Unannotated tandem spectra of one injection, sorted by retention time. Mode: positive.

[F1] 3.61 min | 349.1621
{105.032, 2} / {126.093, 3} / {133.063, 1} / {149.064, 2} / {187.152, 1} / {200.066, 1} / {222.114, 5} / {223.117, 1} / {224.124, 1} / {242.082, 1} / {254.201, 2} / {258.171, 1} / {275.174, 2} / {283.098, 1} / {293.179, 1} / {301.111, 2} / {312.231, 1} / {333.196, 2} / {347.110, 7} / {347.143, 2} / {347.187, 5} / {349.162, 100}

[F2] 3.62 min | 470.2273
{133.087, 7} / {166.095, 8} / {177.128, 7} / {180.103, 6} / {225.111, 6} / {227.101, 6} / {261.111, 11} / {265.170, 8} / {266.115, 6} / {267.119, 8} / {285.124, 7} / {299.134, 6} / {311.216, 6} / {317.144, 7} / {327.133, 7} / {345.145, 100} / {346.152, 29} / {367.241, 6} / {409.158, 7} / {468.223, 9} / {468.281, 10} / {470.223, 52}

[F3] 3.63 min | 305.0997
{81.038, 8} / {89.062, 7} / {108.079, 7} / {121.090, 6} / {123.108, 6} / {131.019, 11} / {167.087, 9} / {176.145, 7} / {177.055, 7} / {180.102, 10} / {199.109, 9} / {215.135, 7} / {283.033, 9} / {285.066, 7} / {285.122, 11} / {288.078, 10} / {289.197, 15} / {301.145, 9} / {303.119, 9} / {303.180, 11} / {303.227, 14} / {305.102, 100}

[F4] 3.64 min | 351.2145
{83.088, 2} / {86.093, 2} / {113.096, 2} / {119.082, 2} / {123.077, 2} / {137.117, 3} / {149.059, 2} / {160.023, 2} / {164.082, 2} / {167.074, 2} / {175.074, 2} / {185.134, 2} / {188.194, 2} / {211.140, 5} / {215.024, 2} / {220.034, 2} / {234.154, 2} / {290.099, 2} / {327.047, 2} / {349.166, 14} / {349.196, 12} / {351.213, 100}

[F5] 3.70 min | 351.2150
{136.081, 2} / {150.096, 1} / {169.104, 2} / {195.105, 2} / {196.098, 2} / {202.091, 2} / {207.036, 2} / {209.073, 2} / {212.094, 2} / {224.127, 3} / {249.226, 2} / {287.138, 1} / {292.115, 1} / {295.136, 2} / {295.208, 2} / {307.007, 2} / {307.087, 2} / {331.238, 2} / {335.166, 1} / {349.157, 5} / {349.201, 8} / {351.214, 100}

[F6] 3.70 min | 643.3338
{135.077, 13} / {149.060, 16} / {164.142, 12} / {287.141, 18} / {295.192, 13} / {303.170, 64} / {308.111, 12} / {315.136, 14} / {329.151, 16} / {333.095, 33} / {335.178, 19} / {347.157, 23} / {365.168, 23} / {482.224, 20} / {500.241, 38} / {518.252, 22} / {538.159, 12} / {625.331, 14} / {627.327, 14} / {640.342, 13} / {640.851, 12} / {643.341, 100}

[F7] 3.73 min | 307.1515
{115.075, 7} / {122.097, 8} / {127.099, 11} / {142.092, 11} / {155.099, 8} / {164.105, 15} / {170.078, 9} / {180.106, 11} / {182.116, 23} / {192.893, 7} / {199.125, 8} / {211.107, 8} / {213.099, 8} / {247.163, 9} / {247.183, 9} / {249.057, 8} / {249.114, 7} / {263.154, 10} / {267.054, 8} / {297.132, 8} / {305.100, 8} / {307.152, 100}

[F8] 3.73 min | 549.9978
{89.061, 11} / {102.067, 5} / {133.085, 15} / {146.094, 7} / {177.107, 5} / {221.139, 5} / {233.079, 15} / {337.105, 100} / {338.111, 7} / {547.325, 5} / {548.329, 8}

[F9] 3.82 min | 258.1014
{105.030, 74} / {106.037, 31} / {160.992, 27} / {163.075, 31} / {164.078, 28} / {179.000, 24} / {180.100, 18} / {183.140, 15} / {184.058, 15} / {191.059, 14} / {195.138, 14} / {197.010, 22} / {203.068, 17} / {210.140, 16} / {215.023, 24} / {225.154, 14} / {227.051, 15} / {229.080, 17} / {238.086, 26} / {240.135, 34} / {243.992, 19} / {258.103, 100}

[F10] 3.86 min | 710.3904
{145.103, 2} / {147.045, 2} / {175.112, 2} / {178.090, 3} / {189.088, 2} / {234.112, 2} / {293.130, 10} / {343.170, 2} / {365.136, 16} / {366.135, 4} / {386.188, 4} / {387.187, 3} / {398.184, 2} / {399.210, 3} / {459.225, 5} / {460.225, 27} / {461.226, 11} / {560.835, 2} / {585.308, 17} / {586.307, 6} / {708.364, 11} / {710.393, 100}

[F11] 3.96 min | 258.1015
{105.033, 23} / {117.002, 3} / {117.092, 5} / {160.992, 15} / {163.075, 28} / {164.078, 14} / {166.053, 3} / {177.067, 5} / {179.001, 30} / {180.009, 4} / {191.060, 4} / {197.012, 42} / {197.083, 29} / {198.013, 3} / {206.088, 21} / {209.066, 10} / {215.023, 60} / {216.027, 5} / {233.038, 4} / {239.127, 4} / {240.134, 3} / {258.102, 100}

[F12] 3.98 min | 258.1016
{105.033, 22} / {106.037, 6} / {117.089, 6} / {118.095, 3} / {145.070, 5} / {154.075, 4} / {160.992, 13} / {163.076, 23} / {164.080, 15} / {179.002, 26} / {191.058, 3} / {197.011, 37} / {197.084, 35} / {198.018, 4} / {206.087, 15} / {207.052, 3} / {209.067, 8} / {215.023, 44} / {216.024, 5} / {239.127, 4} / {240.132, 4} / {258.103, 100}

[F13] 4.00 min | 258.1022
{105.035, 18} / {117.090, 11} / {145.070, 13} / {149.018, 5} / {160.991, 14} / {163.075, 28} / {164.079, 40} / {167.101, 5} / {171.035, 7} / {179.002, 42} / {192.055, 5} / {197.013, 24} / {197.085, 37} / {198.020, 6} / {206.089, 21} / {214.994, 5} / {215.023, 68} / {233.033, 5} / {239.125, 6} / {240.128, 9} / {255.058, 10} / {258.102, 100}

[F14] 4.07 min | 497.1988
{261.110, 100} / {262.115, 13} / {378.158, 4} / {497.201, 50}

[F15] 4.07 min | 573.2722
{261.111, 62} / {262.114, 7} / {265.135, 4} / {337.105, 100} / {338.108, 19} / {365.135, 8} / {389.209, 6} / {433.199, 10} / {573.268, 20}

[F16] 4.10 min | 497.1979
{95.048, 6} / {117.069, 12} / {131.086, 4} / {133.100, 6} / {175.111, 8} / {257.114, 8} / {259.095, 6} / {261.074, 6} / {261.110, 95} / {262.113, 13} / {313.148, 5} / {317.140, 11} / {377.159, 13} / {378.164, 5} / {437.119, 4} / {437.180, 21} / {438.183, 8} / {459.303, 4} / {495.288, 6} / {497.198, 100}

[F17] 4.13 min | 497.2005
{259.095, 100} / {260.099, 14} / {261.110, 46} / {437.177, 8} / {497.202, 41}

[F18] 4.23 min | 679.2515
{81.036, 5} / {218.115, 6} / {253.144, 4} / {337.106, 60} / {338.107, 8} / {349.195, 4} / {365.134, 100} / {366.138, 24} / {367.132, 5} / {381.188, 4}

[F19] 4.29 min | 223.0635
{81.072, 31} / {116.005, 30} / {148.987, 20} / {150.046, 18} / {158.968, 16} / {159.122, 17} / {166.053, 18} / {167.112, 30} / {180.986, 28} / {181.027, 26} / {188.106, 20} / {191.000, 15} / {191.105, 14} / {198.150, 42} / {199.064, 20} / {200.814, 14} / {207.026, 17} / {207.044, 19} / {209.015, 41} / {213.114, 22} / {223.065, 100}

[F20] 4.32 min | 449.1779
{105.037, 3} / {121.100, 2} / {149.061, 3} / {153.093, 2} / {166.173, 3} / {184.120, 2} / {200.107, 2} / {203.142, 2} / {275.194, 2} / {282.162, 3} / {285.225, 2} / {305.210, 2} / {333.102, 2} / {337.097, 2} / {397.314, 2} / {399.736, 2} / {431.336, 4} / {446.270, 3} / {447.207, 3} / {447.263, 4} / {447.332, 3} / {449.182, 100}

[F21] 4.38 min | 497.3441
{80.051, 13} / {89.058, 16} / {119.077, 12} / {143.075, 12} / {143.091, 18} / {167.091, 11} / {175.150, 17} / {201.126, 21} / {209.135, 14} / {237.140, 11} / {258.075, 13} / {261.108, 100} / {289.197, 13} / {289.214, 18} / {305.028, 16} / {311.245, 12} / {335.194, 13} / {413.682, 12} / {415.327, 31} / {443.325, 19} / {461.329, 87} / {495.266, 13}

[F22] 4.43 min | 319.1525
{129.050, 8} / {137.058, 8} / {150.056, 6} / {166.085, 8} / {179.106, 7} / {188.138, 7} / {197.114, 9} / {211.068, 7} / {231.055, 7} / {237.041, 8} / {259.181, 7} / {266.154, 12} / {273.099, 8} / {279.133, 7} / {298.164, 11} / {300.225, 7} / {302.142, 13} / {314.869, 8} / {317.138, 13} / {317.176, 7} / {317.213, 10} / {319.149, 100}

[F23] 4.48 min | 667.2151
{337.105, 61} / {338.106, 9} / {353.100, 100} / {354.102, 14}

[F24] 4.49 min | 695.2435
{131.085, 17} / {139.078, 12} / {219.140, 12} / {303.179, 14} / {337.106, 14} / {353.031, 11} / {353.096, 100} / {354.108, 38} / {354.238, 13} / {365.140, 81} / {366.142, 19} / {367.210, 13} / {369.228, 14} / {377.176, 12} / {381.182, 11} / {383.211, 18} / {385.232, 12} / {410.048, 12} / {448.271, 11} / {611.337, 13} / {629.404, 11} / {693.366, 13}

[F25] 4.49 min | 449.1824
{141.068, 3} / {149.026, 10} / {149.061, 22} / {193.079, 8} / {197.129, 5} / {221.123, 4} / {229.073, 12} / {242.950, 4} / {257.111, 3} / {261.105, 3} / {291.138, 4} / {327.139, 11} / {335.252, 4} / {342.095, 6} / {407.053, 5} / {411.296, 5} / {417.232, 3} / {429.298, 6} / {438.766, 4} / {446.261, 4} / {447.272, 6} / {449.178, 100}

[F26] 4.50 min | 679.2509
{127.070, 4} / {133.085, 4} / {211.097, 5} / {337.106, 80} / {338.108, 11} / {339.110, 4} / {353.097, 14} / {365.137, 100} / {365.197, 8} / {366.137, 22} / {367.110, 7} / {367.250, 10} / {677.384, 8}

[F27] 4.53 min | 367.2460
{365.081, 4} / {365.136, 46} / {367.245, 100}

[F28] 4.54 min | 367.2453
{163.078, 3} / {365.138, 78} / {367.246, 100}

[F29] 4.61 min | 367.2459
{365.135, 100} / {365.194, 11} / {367.245, 89}

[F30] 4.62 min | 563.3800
{119.084, 2} / {150.090, 3} / {229.096, 1} / {271.108, 2} / {283.121, 1} / {287.171, 2} / {295.080, 2} / {322.191, 2} / {327.145, 3} / {337.106, 4} / {363.928, 1} / {365.136, 2} / {381.189, 2} / {392.664, 2} / {465.207, 1} / {517.398, 2} / {529.312, 2} / {545.318, 2} / {548.295, 2} / {561.244, 1} / {561.342, 10} / {563.376, 100}

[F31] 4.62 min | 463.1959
{107.080, 2} / {136.047, 2} / {193.125, 3} / {197.012, 2} / {260.113, 2} / {269.129, 2} / {273.172, 3} / {286.044, 2} / {312.072, 2} / {315.123, 2} / {341.147, 2} / {347.111, 7} / {348.106, 3} / {367.249, 2} / {389.280, 3} / {444.223, 2} / {448.329, 2} / {460.267, 2} / {461.187, 3} / {461.234, 3} / {461.290, 5} / {463.192, 100}

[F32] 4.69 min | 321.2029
{111.114, 7} / {160.996, 11} / {162.052, 10} / {163.062, 8} / {174.059, 9} / {183.072, 7} / {234.155, 11} / {235.028, 9} / {244.136, 10} / {261.105, 7} / {270.153, 8} / {287.204, 10} / {287.261, 8} / {290.112, 11} / {291.082, 10} / {301.159, 8} / {301.239, 7} / {305.177, 12} / {305.203, 8} / {319.142, 16} / {319.184, 33} / {321.203, 100}

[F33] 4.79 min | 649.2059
{149.059, 4} / {335.090, 17} / {335.218, 5} / {337.105, 100} / {338.108, 16}

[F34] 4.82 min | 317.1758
{105.032, 8} / {149.060, 100} / {150.065, 13} / {179.070, 9} / {317.174, 47}

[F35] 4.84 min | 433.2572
{94.075, 9} / {133.066, 11} / {161.135, 11} / {262.105, 9} / {267.174, 8} / {293.172, 9} / {297.131, 9} / {331.220, 14} / {332.225, 10} / {339.233, 17} / {359.227, 8} / {365.137, 8} / {373.192, 8} / {392.300, 8} / {395.293, 10} / {416.318, 9} / {417.182, 9} / {423.736, 9} / {431.194, 14} / {431.241, 20} / {431.303, 22} / {433.256, 100}

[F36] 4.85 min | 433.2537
{125.095, 14} / {133.101, 9} / {145.101, 14} / {149.093, 13} / {156.100, 10} / {159.108, 11} / {200.149, 10} / {212.992, 9} / {223.149, 11} / {241.084, 11} / {254.818, 10} / {261.144, 13} / {297.138, 10} / {331.232, 21} / {399.282, 10} / {413.308, 11} / {415.275, 16} / {430.224, 13} / {431.194, 10} / {431.237, 16} / {431.315, 13} / {433.253, 100}

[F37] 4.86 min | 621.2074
{307.094, 100} / {308.096, 12} / {335.212, 4} / {337.106, 19} / {338.112, 7}

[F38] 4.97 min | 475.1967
{89.061, 15} / {105.037, 15} / {117.090, 28} / {141.067, 9} / {149.022, 11} / {149.059, 100} / {150.064, 12} / {161.035, 8} / {163.077, 54} / {164.076, 6} / {173.131, 12} / {193.084, 27} / {211.096, 12} / {237.073, 10} / {261.111, 6} / {262.114, 8} / {355.168, 14} / {361.124, 9} / {371.230, 7} / {472.291, 9} / {473.290, 10} / {473.339, 16}

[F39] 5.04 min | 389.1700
{121.104, 6} / {145.102, 11} / {147.116, 21} / {161.131, 8} / {199.149, 8} / {211.149, 6} / {213.166, 8} / {215.180, 8} / {307.240, 9} / {308.241, 5} / {309.258, 14} / {325.252, 47} / {326.259, 12} / {333.111, 7} / {337.248, 6} / {353.249, 20} / {354.252, 9} / {355.266, 18} / {371.259, 100} / {372.262, 24} / {373.271, 13} / {389.169, 33}

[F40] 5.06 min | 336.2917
{89.026, 8} / {91.053, 8} / {136.119, 8} / {151.118, 9} / {156.113, 8} / {162.136, 11} / {163.080, 8} / {205.066, 10} / {208.110, 8} / {216.122, 8} / {245.122, 7} / {257.208, 10} / {272.785, 11} / {278.252, 19} / {281.006, 8} / {291.069, 9} / {301.079, 11} / {301.138, 11} / {306.187, 8} / {321.138, 7} / {334.177, 10} / {336.293, 100}

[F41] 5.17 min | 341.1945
{85.064, 2} / {105.032, 11} / {135.117, 4} / {149.059, 2} / {163.076, 44} / {187.065, 2} / {190.173, 2} / {285.129, 5} / {312.142, 2} / {318.702, 2} / {339.112, 9} / {339.186, 4} / {339.242, 3} / {341.194, 100}

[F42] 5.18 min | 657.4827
{87.044, 11} / {117.092, 73} / {118.096, 12} / {175.132, 66} / {229.076, 14} / {233.177, 36} / {234.185, 11} / {339.114, 14} / {341.193, 100} / {342.194, 14} / {349.271, 13} / {351.182, 15} / {357.276, 17} / {381.134, 16} / {383.151, 11} / {383.191, 12} / {415.232, 13} / {465.339, 13} / {599.427, 15} / {637.317, 14} / {655.323, 12} / {657.485, 21}

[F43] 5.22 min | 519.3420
{97.067, 3} / {125.051, 3} / {127.079, 5} / {133.100, 5} / {134.109, 3} / {141.065, 54} / {142.071, 5} / {149.057, 5} / {219.103, 4} / {223.098, 3} / {241.118, 4} / {252.270, 9} / {264.270, 14} / {295.154, 3} / {350.276, 4} / {417.307, 8} / {418.322, 5} / {459.316, 4} / {485.297, 4} / {501.301, 9} / {517.347, 4} / {519.342, 100}

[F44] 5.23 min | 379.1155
{105.036, 6} / {125.099, 4} / {138.135, 4} / {175.106, 4} / {177.156, 4} / {179.069, 6} / {193.122, 4} / {194.152, 5} / {199.092, 4} / {201.148, 7} / {217.151, 5} / {241.057, 5} / {258.092, 4} / {264.131, 4} / {319.257, 4} / {335.220, 4} / {341.095, 4} / {359.285, 11} / {360.301, 4} / {374.076, 5} / {377.222, 6} / {379.113, 100}

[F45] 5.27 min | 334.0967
{105.033, 9} / {149.060, 100} / {150.063, 15} / {334.096, 11}

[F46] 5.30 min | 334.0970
{105.033, 11} / {149.060, 100} / {150.063, 13} / {334.097, 27}

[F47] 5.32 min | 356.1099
{95.085, 7} / {105.034, 23} / {149.060, 100} / {356.108, 29}

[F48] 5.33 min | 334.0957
{105.034, 12} / {149.060, 100} / {150.063, 14} / {334.097, 34}

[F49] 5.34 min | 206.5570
{81.032, 6} / {83.060, 14} / {84.068, 8} / {105.034, 100} / {105.069, 5} / {106.036, 19} / {122.048, 5} / {124.090, 8} / {125.073, 5} / {148.085, 5} / {155.059, 6} / {160.990, 8} / {165.112, 21} / {168.992, 11} / {178.999, 16} / {182.977, 6} / {189.164, 6} / {195.009, 6} / {195.055, 23} / {195.947, 9} / {197.012, 35} / {204.045, 5}

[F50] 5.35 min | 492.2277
{105.033, 11} / {149.060, 24} / {179.002, 6} / {197.012, 7} / {215.023, 6} / {334.097, 100} / {335.099, 8} / {371.082, 5} / {475.107, 9}

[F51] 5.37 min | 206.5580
{77.040, 6} / {82.035, 4} / {83.062, 9} / {95.047, 6} / {105.033, 100} / {106.028, 7} / {107.039, 10} / {136.969, 8} / {145.106, 6} / {148.083, 6} / {151.991, 6} / {153.096, 7} / {154.941, 5} / {165.110, 39} / {166.099, 6} / {168.988, 6} / {169.989, 5} / {172.111, 8} / {179.004, 19} / {195.051, 8} / {196.116, 7} / {197.008, 28}

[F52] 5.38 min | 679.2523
{149.062, 4} / {337.104, 49} / {338.109, 10} / {363.124, 7} / {365.136, 100} / {366.139, 22} / {677.443, 9}

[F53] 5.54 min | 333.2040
{105.033, 7} / {149.060, 83} / {150.062, 7} / {333.204, 100}

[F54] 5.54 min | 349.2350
{80.093, 6} / {81.070, 4} / {97.098, 7} / {113.022, 5} / {130.947, 5} / {136.929, 5} / {145.105, 7} / {150.058, 5} / {167.072, 5} / {171.099, 4} / {191.102, 6} / {205.059, 6} / {209.045, 5} / {217.119, 6} / {243.170, 5} / {265.738, 5} / {269.146, 5} / {279.160, 6} / {294.218, 5} / {312.223, 5} / {333.244, 5} / {349.235, 100}

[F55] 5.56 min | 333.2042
{105.034, 6} / {149.060, 100} / {150.065, 7} / {333.204, 86}

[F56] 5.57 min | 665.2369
{337.105, 42} / {338.109, 8} / {351.122, 100} / {352.124, 21} / {353.129, 5}

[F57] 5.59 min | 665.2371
{337.106, 65} / {338.109, 11} / {351.120, 100} / {352.125, 24}

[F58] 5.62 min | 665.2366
{337.105, 83} / {338.109, 18} / {351.121, 100} / {352.125, 19} / {663.431, 6}

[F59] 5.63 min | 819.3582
{131.068, 8} / {133.084, 24} / {183.119, 25} / {194.103, 8} / {207.058, 8} / {207.138, 8} / {221.132, 11} / {243.149, 12} / {321.160, 13} / {377.231, 10} / {433.255, 10} / {506.325, 8} / {579.269, 20} / {598.261, 8} / {663.928, 7} / {699.302, 11} / {759.326, 25} / {760.335, 21} / {803.697, 9} / {817.355, 8} / {817.475, 11} / {819.348, 100}

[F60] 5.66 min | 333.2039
{105.032, 9} / {121.060, 4} / {133.100, 5} / {149.059, 100} / {150.064, 10} / {193.120, 14} / {219.135, 6} / {331.185, 8} / {333.204, 86}

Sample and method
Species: Homo sapiens
Acquired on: maXis
Material: feces
Study: Danone fermentation study
